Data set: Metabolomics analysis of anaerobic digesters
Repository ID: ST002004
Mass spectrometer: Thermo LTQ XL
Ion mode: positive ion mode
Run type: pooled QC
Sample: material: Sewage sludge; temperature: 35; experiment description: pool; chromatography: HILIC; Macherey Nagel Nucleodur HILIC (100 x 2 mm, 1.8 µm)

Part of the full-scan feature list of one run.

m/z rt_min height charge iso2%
137.050 3.61 9.9e3 - -
99.055 3.61 9.0e3 - -
287.117 3.62 6.0e4 - -
225.054 3.62 5.1e4 - -
356.352 3.62 9.4e3 - -
166.974 3.62 7.9e3 - -
168.933 3.62 7.8e3 - -
88.075 3.65 2.6e5 - -
263.009 3.65 1.6e4 - -
207.159 3.65 9.6e3 - -
207.043 3.65 9.1e3 - -
187.144 3.65 8.7e3 - -
399.260 3.67 1.2e4 - -
80.993 3.69 7.7e3 - -
181.027 3.70 1.3e4 - -
164.037 3.72 1.2e4 - -
258.243 3.72 9.1e3 - -
60.044 3.73 3.7e5 - -
59.060 3.73 2.7e5 - -
88.075 3.73 2.6e5 - -
81.044 3.73 1.0e4 - -
136.061 3.75 3.0e5 - -
60.044 3.76 3.4e5 - -
268.097 3.79 1.3e4 - -
374.034 3.79 9.2e3 - -
88.075 3.81 2.7e5 - -
114.091 3.81 1.4e4 - -
59.060 3.84 2.5e5 - -
452.394 3.84 1.1e4 - -
274.267 3.85 1.3e4 - -
112.895 3.85 9.5e3 - -
475.324 3.85 8.8e3 - -
69.044 3.87 1.3e5 - -
328.321 3.89 1.2e4 - -
81.044 3.92 8.2e3 - -
459.350 3.93 8.9e3 - -
308.047 3.93 7.9e3 - -
88.075 3.95 2.8e5 - -
83.060 3.95 3.3e4 - -
81.988 3.95 3.1e4 - -
243.117 3.95 8.5e3 - -
284.098 3.98 1.5e4 - -
272.258 3.98 1.3e4 - -
59.060 4.02 2.1e5 - -
126.066 4.02 9.1e4 - -
88.075 4.04 2.9e5 - -
286.120 4.04 1.0e4 - -
286.107 4.04 8.2e3 - -
244.190 4.06 1.0e5 1 -
242.113 4.06 7.2e4 - -
226.180 4.09 2.0e4 - -
137.043 4.09 1.6e4 - -
268.098 4.09 1.2e4 - -
59.060 4.10 2.5e5 - -
242.284 4.10 7.9e3 - -
300.053 4.12 1.5e4 - -
88.075 4.13 2.8e5 - -
330.336 4.13 1.8e4 - -
111.066 4.13 1.3e4 - -
59.060 4.15 2.5e5 - -
171.149 4.15 5.6e4 - -
165.113 4.15 1.4e4 - -
274.266 4.15 1.1e4 - -
60.044 4.16 3.7e5 - -
88.075 4.22 2.9e5 - -
268.098 4.24 9.8e3 - -
230.174 4.26 1.4e4 - -
64.015 4.27 2.0e5 - -
112.895 4.27 9.1e3 - -
189.123 4.27 7.7e3 - -
152.959 4.29 1.2e4 - -
294.154 4.29 8.0e3 - -
164.110 4.30 1.6e5 - -
333.263 4.30 9.1e3 - -
59.060 4.32 2.6e5 - -
307.044 4.32 5.0e4 - -
409.183 4.32 1.0e4 - -
60.044 4.33 3.2e5 - -
165.113 4.35 1.1e4 - -
274.267 4.39 1.2e4 - -
372.036 4.41 1.8e4 - -
129.065 4.41 1.4e4 - -
276.280 4.43 1.4e4 - -
554.194 4.43 8.9e3 - -
81.044 4.44 8.2e3 - -
88.075 4.46 3.0e5 - -
111.066 4.46 1.5e4 - -
60.044 4.47 3.4e5 1 -
81.987 4.47 3.6e4 - -
242.080 4.47 3.3e4 - -
388.254 4.49 6.1e4 - -
269.107 4.49 1.2e4 - -
105.042 4.49 1.0e4 - -
266.088 4.50 1.2e4 - -
286.120 4.52 1.1e4 - -
137.049 4.53 8.0e3 - -
88.075 4.55 2.9e5 - -
59.060 4.55 2.8e5 - -
64.015 4.55 2.0e5 - -
69.044 4.55 1.4e5 - -
389.257 4.55 1.0e4 - -
60.044 4.56 3.7e5 - -
380.191 4.56 1.4e4 - -
114.091 4.56 1.3e4 - -
114.091 4.58 1.3e4 - -
391.284 4.58 8.2e3 - -
69.044 4.59 1.5e5 - -
142.016 4.59 5.5e4 - -
113.071 4.59 8.0e3 - -
64.015 4.61 2.2e5 - -
88.075 4.63 3.0e5 - -
251.077 4.64 1.4e4 - -
60.044 4.69 3.9e5 - -
59.060 4.69 3.1e5 - -
274.280 4.69 1.4e4 - -
199.038 4.69 1.2e4 - -
350.326 4.69 8.4e3 - -
159.043 4.70 1.0e5 - -
213.054 4.70 9.9e3 - -
103.955 4.72 8.8e3 - -
274.267 4.73 1.4e4 - -
286.121 4.73 1.2e4 - -
165.113 4.73 1.1e4 - -
179.972 4.77 1.6e4 - -
64.015 4.78 2.4e5 - -
164.110 4.78 2.1e5 - -
300.965 4.78 1.2e4 - -
152.959 4.78 9.5e3 - -
124.087 4.78 8.5e3 - -
129.077 4.78 8.3e3 - -
69.044 4.80 1.6e5 - -
74.096 4.81 4.1e4 - -
111.066 4.81 1.6e4 - -
228.195 4.81 1.1e4 - -
171.149 4.83 5.5e4 - -
370.295 4.84 3.2e4 1 -
166.072 4.84 1.3e4 - -
287.116 4.86 8.6e4 - -
512.415 4.86 8.5e3 - -
137.045 4.89 3.8e5 - -
144.982 4.89 3.1e5 - -
286.108 4.89 1.5e4 - -
89.079 4.89 9.7e3 - -
79.991 4.89 9.6e3 - -
200.902 4.90 1.6e4 - -
151.096 4.90 1.6e4 - -
143.081 4.90 1.2e4 - -
283.026 4.90 9.3e3 - -
468.389 4.90 8.8e3 - -
59.060 4.92 3.1e5 - -
112.050 4.92 2.3e5 - -
259.107 4.92 1.7e4 - -
372.347 4.92 1.6e4 - -
288.117 4.92 9.8e3 - -
164.110 4.93 2.6e5 - -
414.321 4.93 2.8e4 1 -
141.065 4.93 8.0e3 - -
302.305 4.95 1.9e4 - -
163.017 4.95 1.5e4 - -
112.895 4.95 1.2e4 - -
286.122 4.95 8.7e3 - -
515.243 4.97 3.3e4 1 -
60.044 4.98 3.7e5 - -
286.119 4.98 2.6e4 - -
251.069 4.98 1.2e4 - -
279.158 4.98 9.6e3 - -
258.181 4.98 8.4e3 - -
88.075 5.03 3.0e5 - -
101.071 5.03 9.0e4 - -
307.036 5.03 9.8e3 - -
289.112 5.03 7.8e3 - -
144.982 5.04 3.6e5 - -
82.052 5.04 8.6e3 - -
59.060 5.06 3.7e5 - -
64.015 5.06 2.6e5 - -
161.091 5.06 1.6e4 - -
175.107 5.07 1.4e4 - -
503.377 5.07 1.3e4 - -
269.080 5.09 4.1e4 - -
162.946 5.09 1.8e4 - -
88.075 5.10 2.6e5 - -
287.117 5.10 8.5e4 1 -
104.992 5.10 9.2e3 - -
144.982 5.12 3.8e5 - -
258.242 5.13 1.7e4 - -
129.065 5.13 9.5e3 - -
326.067 5.13 8.9e3 - -
103.955 5.15 1.2e4 - -
88.075 5.16 2.6e5 - -
152.056 5.16 1.5e5 - -
386.238 5.16 2.2e4 - -
152.959 5.16 2.1e4 - -
168.932 5.16 1.6e4 - -
60.044 5.18 3.4e5 - -
288.110 5.18 5.2e4 - -
325.073 5.18 8.7e3 - -
60.044 5.21 3.5e5 - -
177.032 5.21 3.6e4 - -
144.982 5.23 3.6e5 - -
274.268 5.23 2.2e4 - -
112.895 5.23 1.3e4 - -
105.042 5.24 1.0e4 - -
274.285 5.24 9.2e3 - -
164.110 5.26 3.6e5 - -
404.248 5.26 1.6e4 1 -
113.047 5.26 7.7e3 - -
286.106 5.29 1.5e4 - -
79.990 5.29 1.5e4 - -
459.352 5.29 1.0e4 - -
228.102 5.29 9.2e3 - -
146.980 5.32 1.2e5 - -
268.097 5.32 2.1e4 - -
274.284 5.32 1.4e4 - -
269.106 5.32 1.4e4 - -
96.921 5.32 1.4e4 - -
104.992 5.32 1.3e4 - -
274.288 5.33 1.4e4 - -
453.209 5.33 1.0e4 - -
432.280 5.35 4.9e4 1 -
274.265 5.36 2.8e4 1 -
408.331 5.36 8.7e3 - -
95.024 5.36 8.2e3 - -
64.015 5.38 2.5e5 - -
294.154 5.38 1.4e4 - -
145.985 5.38 1.2e4 - -
274.292 5.38 8.5e3 - -
81.988 5.39 5.5e4 - -
83.060 5.39 2.7e4 - -
235.913 5.41 1.9e4 - -
113.071 5.41 1.1e4 - -
315.084 5.41 1.1e4 - -
523.302 5.42 8.7e3 - -
112.085 5.42 7.8e3 - -
113.047 5.44 1.4e4 - -
103.955 5.44 1.4e4 - -
274.279 5.45 3.6e4 - -
274.267 5.45 3.5e4 - -
228.092 5.45 1.7e4 - -
205.118 5.45 1.2e4 - -
274.263 5.47 1.1e4 - -
325.072 5.47 8.3e3 - -
274.281 5.48 3.3e4 - -
165.109 5.50 1.9e4 - -
112.895 5.50 1.7e4 - -
228.091 5.50 1.0e4 - -
182.948 5.51 1.6e4 - -
147.983 5.51 8.1e3 - -
233.914 5.53 2.3e4 - -
113.071 5.53 9.7e3 - -
496.420 5.53 7.9e3 - -
339.141 5.54 5.3e4 - -
279.159 5.54 8.2e3 - -
60.044 5.56 3.2e5 - -
331.046 5.56 1.5e4 - -
152.053 5.56 1.4e4 - -
286.122 5.56 9.3e3 - -
513.203 5.57 6.4e4 1 -
111.066 5.57 3.2e4 - -
274.259 5.57 1.3e4 - -
390.037 5.57 1.2e4 - -
451.194 5.57 8.4e3 - -
274.288 5.59 1.4e4 - -
198.922 5.59 1.0e4 - -
266.053 5.60 9.2e4 - -
166.974 5.60 1.6e4 - -
113.047 5.60 1.6e4 - -
286.108 5.60 1.4e4 - -
96.921 5.60 1.1e4 - -
317.030 5.60 1.1e4 - -
340.144 5.60 1.0e4 - -
228.102 5.62 1.7e4 - -
326.067 5.62 8.6e3 - -
64.015 5.63 2.9e5 - -
181.028 5.63 2.2e4 - -
168.933 5.63 1.2e4 - -
166.106 5.63 1.0e4 - -
179.972 5.63 9.8e3 - -
477.310 5.63 8.7e3 - -
112.033 5.63 7.9e3 - -
113.071 5.65 1.1e4 - -
308.095 5.65 1.0e4 - -
200.023 5.65 9.2e3 - -
453.327 5.65 9.1e3 - -
59.060 5.65 8.4e3 - -
495.193 5.66 7.0e4 - -
389.062 5.66 1.3e4 - -
274.258 5.66 8.8e3 - -
435.250 5.66 7.8e3 - -
268.097 5.68 2.4e4 - -
469.337 5.68 8.3e3 - -
140.001 5.69 2.5e4 - -
268.052 5.69 1.0e4 - -
553.209 5.71 2.5e4 1 -
371.052 5.71 2.2e4 - -
453.355 5.71 2.0e4 - -
496.197 5.71 1.6e4 - -
535.199 5.71 1.6e4 - -
228.102 5.71 1.6e4 - -
126.066 5.71 1.2e4 - -
373.050 5.71 1.1e4 - -
112.067 5.71 9.3e3 - -
435.326 5.71 8.9e3 - -
242.113 5.71 8.7e3 - -
379.147 5.72 3.2e4 - -
229.095 5.72 9.9e3 - -
522.596 5.72 9.4e3 - -
112.033 5.72 8.8e3 - -
231.251 5.72 8.3e3 - -
83.060 5.74 2.5e4 - -
319.303 5.74 2.0e4 - -
113.047 5.74 1.6e4 - -
124.087 5.74 1.3e4 - -
81.044 5.74 1.0e4 - -
325.072 5.75 1.1e4 - -
364.305 5.75 8.2e3 - -
114.091 5.77 1.9e4 - -
153.053 5.77 1.6e4 - -
268.099 5.77 1.5e4 - -
318.300 5.78 9.3e4 - -
448.275 5.78 1.4e4 - -
454.336 5.78 1.1e4 - -
469.204 5.78 1.0e4 - -
341.157 5.78 8.4e3 - -
286.150 5.80 3.0e4 - -
267.057 5.80 9.0e3 - -
250.080 5.80 8.4e3 - -
457.194 5.81 1.5e4 - -
246.242 5.81 1.4e4 - -
529.198 5.81 9.0e3 - -
254.175 5.83 3.5e4 - -
111.066 5.83 2.4e4 - -
430.264 5.83 1.8e4 - -
325.072 5.83 1.1e4 - -
300.202 5.83 7.7e3 - -
104.992 5.84 2.6e4 - -
453.326 5.84 2.1e4 - -
503.376 5.84 1.3e4 - -
60.063 5.84 9.3e3 - -
105.042 5.84 8.9e3 - -
64.015 5.86 1.8e5 - -
326.068 5.86 9.0e3 - -
183.062 5.87 1.3e4 - -
96.921 5.87 1.0e4 - -
306.060 5.89 1.8e5 - -
498.401 5.90 2.2e4 - -
269.107 5.92 5.1e4 - -
190.012 5.92 2.8e4 - -
112.895 5.92 2.6e4 - -
497.235 5.92 1.8e4 - -
308.058 5.92 1.5e4 - -
290.086 5.93 1.4e4 - -
325.073 5.93 1.3e4 - -
526.430 5.93 1.0e4 - -
472.186 5.93 1.0e4 - -
454.336 5.93 9.3e3 - -
60.044 5.95 2.8e5 - -
104.992 5.95 3.0e4 - -
511.188 5.95 1.1e4 - -
415.324 5.95 9.5e3 - -
81.044 5.95 8.2e3 - -
124.086 5.96 1.9e4 - -
307.063 5.96 1.7e4 - -
494.300 5.96 1.0e4 - -
244.093 5.98 2.0e5 1 -
511.395 5.98 1.2e5 1 -
476.306 5.98 5.0e4 1 -
471.183 5.98 3.8e4 - -
459.350 5.98 1.6e4 - -
101.071 6.01 2.3e5 - -
326.378 6.01 1.1e5 1 -
165.109 6.01 1.9e4 - -
244.263 6.01 1.5e4 - -
268.099 6.01 9.3e3 - -
164.106 6.01 9.3e3 - -
151.096 6.01 9.1e3 - -
326.157 6.02 1.0e4 - -
165.113 6.05 3.3e4 - -
143.081 6.07 8.8e3 - -
165.109 6.09 3.0e4 - -
83.060 6.10 1.8e4 - -
381.152 6.10 1.8e4 - -
286.310 6.10 1.6e4 - -
363.141 6.10 1.4e4 - -
102.074 6.10 1.1e4 - -
342.212 6.12 5.6e4 - -
274.267 6.12 1.5e4 - -
164.112 6.12 1.3e4 - -
286.120 6.12 7.8e3 - -
165.113 6.13 3.8e4 - -
270.315 6.13 3.0e4 - -
474.290 6.13 1.6e4 - -
487.178 6.13 1.5e4 - -
247.209 6.13 9.4e3 - -
356.388 6.15 3.0e4 - -
282.048 6.15 2.2e4 - -
495.219 6.15 7.9e3 - -
415.324 6.15 7.8e3 - -
60.044 6.16 2.9e5 - -
360.223 6.16 2.8e4 - -
111.066 6.16 2.5e4 - -
